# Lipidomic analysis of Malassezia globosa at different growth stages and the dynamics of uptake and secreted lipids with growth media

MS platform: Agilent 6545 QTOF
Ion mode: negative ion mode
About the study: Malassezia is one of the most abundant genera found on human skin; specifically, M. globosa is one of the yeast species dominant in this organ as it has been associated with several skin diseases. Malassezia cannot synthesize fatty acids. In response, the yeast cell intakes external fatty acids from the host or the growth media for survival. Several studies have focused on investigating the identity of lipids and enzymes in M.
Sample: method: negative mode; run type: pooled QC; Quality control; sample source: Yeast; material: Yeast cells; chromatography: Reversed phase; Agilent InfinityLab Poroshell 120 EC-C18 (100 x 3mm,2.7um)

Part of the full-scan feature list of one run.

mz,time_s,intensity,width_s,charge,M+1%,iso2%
343.231,246,1.6e3,5,-,-,-
387.238,246,1.5e3,5,1,37,-
385.241,246,1.7e3,5,-,-,-
384.244,246,1.6e3,6,-,-,-
297.225,247,1.8e3,4,-,-,-
248.025,247,1.4e3,6,-,-,-
386.241,247,1.1e3,5,-,-,-
429.246,248,1.1e3,5,-,-,-
175.021,249,1.0e3,3,-,-,-
187.003,250,1.0e3,3,-,-,-
219.029,250,1.5e3,13,-,-,-
176.019,251,1.3e3,1,-,-,-
106.042,252,1.1e3,3,-,-,-
315.255,253,2.7e3,4,1,27,-
321.211,253,1.0e3,5,-,-,-
130.996,253,1.2e3,11,-,-,-
452.283,254,1.4e3,5,-,-,-
699.531,254,1.5e3,3,1,32,-
501.110,254,1.4e3,4,1,36,41
677.550,255,2.5e3,3,1,42,-
452.264,255,1.7e3,2,-,-,-
426.287,255,2.7e3,4,1,29,-
401.267,255,2.6e3,4,-,-,-
382.279,255,2.5e3,3,1,30,16
364.268,255,1.8e3,4,-,-,-
374.248,255,1.7e3,4,1,25,34
496.291,255,1.1e3,3,-,-,-
451.287,255,1.0e3,3,-,-,-
423.249,255,1.7e3,4,1,33,-
499.114,255,1.4e3,4,1,29,-
269.213,256,1.1e3,4,-,-,-
406.259,256,1.6e3,6,1,43,-
425.289,256,1.3e3,3,-,-,-
157.871,256,1.2e3,1,-,-,-
294.281,256,1.5e3,2,-,-,-
249.020,256,1.3e3,2,-,-,-
359.282,258,1.6e3,4,-,-,-
838.585,259,1.2e3,4,-,-,-
201.022,261,1.4e3,5,-,-,-
119.025,262,1.0e3,6,-,-,-
218.031,263,1.1e3,3,-,-,-
403.308,263,1.1e3,6,-,-,-
447.334,263,1.3e3,3,-,-,-
221.801,264,1.1e3,3,-,-,-
182.989,266,1.2e3,9,-,-,-
186.007,266,1.1e3,3,-,-,-
132.013,267,1.5e3,10,-,-,-
177.017,267,1.2e3,4,-,-,-
107.025,267,1.5e3,9,-,-,-
232.011,267,1.0e3,2,-,-,-
248.024,268,1.0e3,19,-,-,-
155.874,269,1.2e3,3,-,-,-
247.024,272,1.2e3,15,-,-,-
221.024,272,1.1e3,5,-,-,-
246.026,273,1.1e3,9,-,-,-
219.030,276,1.3e3,1,-,-,-
174.007,276,1.0e3,4,-,-,-
233.010,279,1.2e3,2,-,-,-
109.041,280,1.7e3,1,-,-,-
116.025,281,1.4e3,4,-,-,-
119.025,284,1.7e3,3,-,-,-
187.003,286,1.4e3,2,-,-,-
175.004,288,1.4e3,4,-,-,-
105.018,289,1.3e3,3,-,-,-
220.028,290,1.1e3,6,-,-,-
248.025,291,1.7e3,7,-,-,-
246.026,293,1.3e3,3,-,-,-
169.834,294,2.2e3,17,-,-,-
105.017,294,1.2e3,2,-,-,-
247.024,295,1.1e3,5,-,-,-
838.586,297,2.0e3,4,-,-,-
113.003,298,1.5e3,3,-,-,-
839.589,298,1.4e3,4,1,29,-
352.287,299,3.0e3,4,-,-,-
353.291,299,1.2e3,5,-,-,-
414.303,300,1.6e3,4,-,-,-
175.003,301,1.3e3,9,-,-,-
107.025,301,1.3e3,2,-,-,-
116.025,305,1.6e3,4,-,-,-
239.061,305,1.4e3,2,-,-,-
284.268,306,1.2e3,2,-,-,-
293.179,306,1.2e3,4,-,-,-
370.298,306,1.1e3,3,-,-,-
174.828,306,1.4e3,8,-,-,-
311.170,307,1.9e3,4,-,-,-
838.586,308,1.6e3,4,1,57,25
218.032,311,1.4e3,6,-,-,-
171.832,311,1.7e3,6,-,-,-
133.009,313,2.7e3,5,-,-,-
221.025,313,1.2e3,5,-,-,-
799.564,315,1.2e3,4,-,-,-
246.027,315,1.1e3,3,-,-,-
798.563,317,2.9e3,5,-,-,-
247.025,318,1.2e3,7,-,-,-
352.287,320,1.2e3,4,-,-,-
116.026,321,1.2e3,3,-,-,-
232.013,321,1.1e3,2,-,-,-
132.021,321,1.1e3,2,-,-,-
132.013,324,1.4e3,4,-,-,-
113.004,324,1.1e3,2,-,-,-
